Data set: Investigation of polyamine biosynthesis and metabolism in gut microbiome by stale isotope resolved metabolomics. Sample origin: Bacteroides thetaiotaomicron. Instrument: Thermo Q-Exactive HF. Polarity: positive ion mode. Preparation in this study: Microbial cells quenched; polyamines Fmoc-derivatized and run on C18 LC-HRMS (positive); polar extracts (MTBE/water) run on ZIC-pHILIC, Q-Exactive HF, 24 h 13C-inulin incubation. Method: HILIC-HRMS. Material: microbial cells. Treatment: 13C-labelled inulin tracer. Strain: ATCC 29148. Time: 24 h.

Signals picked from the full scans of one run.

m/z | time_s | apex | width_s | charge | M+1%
59.0612 | 1139 | 2.2e6 | 2 | - | -
74.0971 | 1139 | 7.5e5 | 2 | - | -
145.1085 | 1139 | 6.3e5 | 25 | - | -
131.0817 | 1139 | 2.4e5 | 3 | - | -
104.0711 | 1139 | 1.4e6 | 2 | - | -
59.0612 | 1139 | 2.4e6 | 2 | - | -
128.9538 | 1140 | 2.4e5 | 5 | - | -
101.0795 | 1141 | 5.8e5 | 7 | - | -
60.0452 | 1141 | 3.0e5 | 2 | - | -
131.0817 | 1141 | 2.7e5 | 2 | - | -
74.0972 | 1141 | 7.0e5 | 3 | - | -
74.0971 | 1143 | 7.1e5 | 2 | - | -
128.9538 | 1143 | 2.5e5 | 3 | - | -
131.0818 | 1143 | 2.4e5 | 2 | - | -
86.0607 | 1144 | 2.0e5 | 2 | - | -
131.0817 | 1144 | 2.7e5 | 12 | - | -
59.0612 | 1145 | 2.3e6 | 1 | - | -
104.0711 | 1145 | 1.5e6 | 6 | - | -
131.1293 | 1145 | 2.1e5 | 15 | - | -
59.0612 | 1146 | 2.4e6 | 2 | - | -
74.0971 | 1146 | 7.4e5 | 4 | - | -
128.9537 | 1148 | 2.4e5 | 3 | - | -
104.0710 | 1149 | 1.4e6 | 2 | - | -
101.0797 | 1149 | 5.2e5 | 2 | - | -
60.0452 | 1149 | 2.7e5 | 1 | - | -
128.9537 | 1150 | 2.3e5 | 3 | - | -
59.0612 | 1151 | 2.1e6 | 1 | - | -
104.0710 | 1151 | 1.4e6 | 2 | - | -
116.0710 | 1151 | 2.1e5 | 28 | - | -
101.0795 | 1151 | 5.8e5 | 9 | - | -
74.0971 | 1151 | 7.4e5 | 4 | - | -
60.0452 | 1151 | 2.9e5 | 3 | - | -
104.0711 | 1152 | 1.4e6 | 1 | - | -
60.0452 | 1153 | 2.8e5 | 1 | - | -
89.0797 | 1153 | 3.4e5 | 1 | - | -
128.9537 | 1153 | 2.3e5 | 2 | - | -
104.0711 | 1153 | 1.4e6 | 1 | - | -
101.0795 | 1154 | 5.8e5 | 3 | - | -
59.0612 | 1154 | 2.2e6 | 2 | 1 | 3
104.0711 | 1154 | 1.4e6 | 1 | - | -
60.0452 | 1154 | 3.1e5 | 3 | - | -
89.0796 | 1155 | 3.4e5 | 2 | - | -
103.1315 | 1155 | 2.6e5 | 3 | - | -
74.0971 | 1155 | 7.6e5 | 3 | - | -
101.0795 | 1155 | 5.6e5 | 3 | - | -
128.9537 | 1156 | 2.4e5 | 2 | - | -
131.0817 | 1156 | 2.2e5 | 1 | - | -
59.0612 | 1158 | 2.3e6 | 5 | - | -
104.0711 | 1158 | 1.4e6 | 4 | - | -
128.9537 | 1159 | 2.4e5 | 4 | - | -
60.0452 | 1159 | 3.1e5 | 4 | - | -
131.0817 | 1159 | 2.5e5 | 3 | - | -
89.0800 | 1160 | 3.1e5 | 1 | - | -
89.0796 | 1161 | 3.6e5 | 2 | - | -
59.0612 | 1161 | 2.0e6 | 2 | - | -
74.0971 | 1162 | 7.3e5 | 1 | - | -
59.0612 | 1162 | 2.1e6 | 3 | - | -
60.0452 | 1162 | 3.1e5 | 3 | - | -
89.0796 | 1163 | 3.5e5 | 3 | - | -
131.0817 | 1164 | 2.5e5 | 7 | - | -
130.0977 | 1164 | 3.0e5 | 17 | - | -
128.9537 | 1164 | 2.5e5 | 2 | - | -
131.1293 | 1164 | 2.0e5 | 1 | - | -
104.0711 | 1165 | 1.5e6 | 2 | - | -
74.0971 | 1165 | 7.0e5 | 2 | - | -
101.0795 | 1165 | 5.8e5 | 6 | 1 | 3
130.1593 | 1165 | 3.5e5 | 4 | - | -
103.1316 | 1165 | 2.5e5 | 7 | - | -
104.0711 | 1166 | 1.5e6 | 4 | - | -
60.0452 | 1166 | 2.8e5 | 3 | - | -
128.9537 | 1167 | 2.5e5 | 1 | - | -
59.0611 | 1168 | 1.7e6 | 2 | - | -
59.0612 | 1168 | 2.0e6 | 1 | - | -
59.0612 | 1169 | 1.9e6 | 1 | - | -
59.0612 | 1170 | 1.9e6 | 1 | - | -
130.0977 | 1170 | 3.8e5 | 6 | - | -
103.1315 | 1170 | 2.5e5 | 1 | - | -
104.0711 | 1171 | 1.4e6 | 2 | - | -
60.0452 | 1171 | 2.9e5 | 3 | - | -
103.1316 | 1171 | 2.7e5 | 3 | - | -
116.0710 | 1171 | 2.0e5 | 6 | 1 | 9
59.0612 | 1171 | 2.0e6 | 3 | - | -
101.0795 | 1171 | 6.0e5 | 6 | - | -
113.1077 | 1171 | 2.0e5 | 29 | - | -
89.0796 | 1172 | 3.3e5 | 2 | - | -
74.0971 | 1172 | 7.4e5 | 9 | - | -
131.0818 | 1173 | 2.3e5 | 10 | - | -
59.0612 | 1173 | 1.9e6 | 1 | - | -
130.1593 | 1173 | 3.7e5 | 22 | - | -
89.0796 | 1173 | 3.3e5 | 1 | - | -
101.0795 | 1174 | 5.5e5 | 2 | - | -
130.0977 | 1174 | 5.0e5 | 4 | - | -
128.9538 | 1174 | 2.6e5 | 8 | - | -
74.0971 | 1175 | 7.2e5 | 1 | - | -
130.0977 | 1175 | 5.5e5 | 3 | - | -
131.1294 | 1175 | 2.1e5 | 14 | - | -
101.0795 | 1176 | 5.7e5 | 4 | - | -
74.0971 | 1176 | 7.0e5 | 3 | - | -
104.0711 | 1177 | 1.4e6 | 1 | - | -
103.1315 | 1177 | 2.2e5 | 1 | - | -
89.0796 | 1178 | 3.3e5 | 4 | - | -
128.9537 | 1178 | 2.6e5 | 3 | - | -
130.0977 | 1178 | 5.9e5 | 3 | - | -
60.0452 | 1179 | 2.9e5 | 5 | - | -
59.0612 | 1179 | 1.8e6 | 2 | - | -
101.0796 | 1180 | 5.7e5 | 5 | - | -
89.0799 | 1180 | 3.5e5 | 1 | - | -
104.0711 | 1180 | 1.4e6 | 3 | - | -
128.9538 | 1181 | 3.0e5 | 5 | - | -
59.0612 | 1183 | 1.9e6 | 3 | - | -
104.0711 | 1183 | 1.4e6 | 3 | - | -
130.0978 | 1183 | 8.1e5 | 4 | - | -
131.1294 | 1183 | 2.1e5 | 9 | - | -
89.0796 | 1183 | 3.2e5 | 1 | - | -
131.0818 | 1184 | 2.3e5 | 4 | - | -
103.1320 | 1184 | 2.5e5 | 2 | - | -
101.0795 | 1184 | 5.8e5 | 3 | - | -
74.0971 | 1185 | 7.2e5 | 2 | - | -
59.0612 | 1185 | 1.8e6 | 1 | - | -
130.0977 | 1185 | 8.5e5 | 1 | - | -
60.0452 | 1185 | 3.1e5 | 6 | - | -
103.1316 | 1185 | 2.7e5 | 5 | - | -
104.0711 | 1185 | 1.3e6 | 1 | - | -
101.0796 | 1187 | 5.9e5 | 2 | 1 | 3
59.0612 | 1188 | 1.7e6 | 3 | - | -
104.0711 | 1188 | 1.4e6 | 1 | - | -
130.0978 | 1188 | 9.3e5 | 4 | - | -
128.9538 | 1188 | 2.9e5 | 5 | - | -
101.0798 | 1189 | 5.2e5 | 1 | - | -
104.0711 | 1190 | 1.3e6 | 2 | - | -
74.0971 | 1190 | 7.0e5 | 2 | - | -
130.0977 | 1190 | 9.8e5 | 2 | - | -
103.1315 | 1190 | 2.2e5 | 1 | - | -
130.0978 | 1191 | 1.0e6 | 2 | - | -
130.1593 | 1191 | 3.5e5 | 5 | - | -
131.1294 | 1191 | 2.1e5 | 10 | - | -
59.0612 | 1192 | 1.8e6 | 2 | - | -
104.0711 | 1192 | 1.3e6 | 5 | - | -
89.0797 | 1193 | 3.4e5 | 5 | - | -
130.0978 | 1193 | 1.1e6 | 4 | - | -
131.0818 | 1193 | 2.4e5 | 4 | - | -
59.0612 | 1194 | 1.7e6 | 1 | - | -
59.0612 | 1194 | 2.0e6 | 3 | - | -
112.0873 | 1194 | 2.2e5 | 11 | - | -
59.0611 | 1195 | 1.6e6 | 2 | - | -
60.0452 | 1195 | 2.9e5 | 10 | - | -
59.0612 | 1197 | 1.8e6 | 5 | - | -
104.0711 | 1197 | 1.3e6 | 6 | - | -
131.0817 | 1199 | 2.3e5 | 4 | - | -
74.0971 | 1200 | 6.9e5 | 1 | - | -
60.0452 | 1200 | 3.0e5 | 4 | - | -
128.9537 | 1201 | 3.2e5 | 3 | - | -
59.0612 | 1202 | 1.8e6 | 3 | - | -
89.0799 | 1202 | 3.1e5 | 1 | - | -
130.0977 | 1202 | 1.2e6 | 9 | - | -
119.0899 | 1202 | 2.1e5 | 11 | - | -
74.0971 | 1202 | 7.1e5 | 2 | - | -
131.1293 | 1202 | 2.2e5 | 9 | - | -
112.0873 | 1202 | 2.0e5 | 5 | - | -
128.9537 | 1203 | 3.5e5 | 3 | - | -
59.0612 | 1204 | 1.8e6 | 1 | - | -
74.0971 | 1204 | 7.5e5 | 2 | - | -
104.0711 | 1204 | 1.3e6 | 3 | - | -
126.0528 | 1204 | 2.8e5 | 4 | - | -
113.1077 | 1204 | 2.0e5 | 11 | - | -
59.0612 | 1204 | 1.7e6 | 1 | - | -
60.0452 | 1204 | 2.8e5 | 1 | - | -
112.0873 | 1205 | 2.1e5 | 13 | - | -
103.1315 | 1205 | 2.6e5 | 6 | - | -
60.0452 | 1205 | 3.0e5 | 3 | - | -
59.0612 | 1205 | 1.7e6 | 3 | - | -
74.0971 | 1205 | 6.8e5 | 1 | - | -
130.1592 | 1206 | 3.4e5 | 68 | - | -
130.0977 | 1207 | 1.1e6 | 2 | - | -
74.0971 | 1207 | 6.8e5 | 1 | - | -
131.1293 | 1208 | 2.1e5 | 2 | - | -
59.0612 | 1209 | 1.7e6 | 4 | - | -
104.0710 | 1209 | 1.3e6 | 5 | - | -
130.0977 | 1209 | 1.1e6 | 7 | - | -
60.0452 | 1209 | 2.9e5 | 2 | - | -
103.1315 | 1209 | 2.4e5 | 4 | - | -
131.1293 | 1210 | 2.0e5 | 2 | - | -
74.0971 | 1211 | 7.2e5 | 7 | - | -
101.0795 | 1211 | 5.7e5 | 3 | - | -
59.0612 | 1212 | 1.7e6 | 1 | - | -
74.0972 | 1212 | 7.0e5 | 1 | - | -
103.1315 | 1212 | 2.5e5 | 2 | - | -
104.0710 | 1213 | 1.2e6 | 3 | - | -
60.0452 | 1213 | 3.0e5 | 3 | - | -
131.1293 | 1214 | 2.2e5 | 4 | - | -
59.0612 | 1215 | 1.7e6 | 1 | - | -
74.0971 | 1215 | 7.0e5 | 1 | - | -
89.0799 | 1215 | 3.2e5 | 1 | - | -
60.0452 | 1215 | 3.0e5 | 4 | - | -
131.0817 | 1215 | 2.4e5 | 27 | - | -
103.1315 | 1215 | 2.4e5 | 5 | - | -
59.0612 | 1215 | 1.7e6 | 1 | - | -
59.0612 | 1216 | 1.7e6 | 3 | - | -
104.0711 | 1216 | 1.2e6 | 2 | - | -
60.0452 | 1217 | 2.8e5 | 4 | - | -
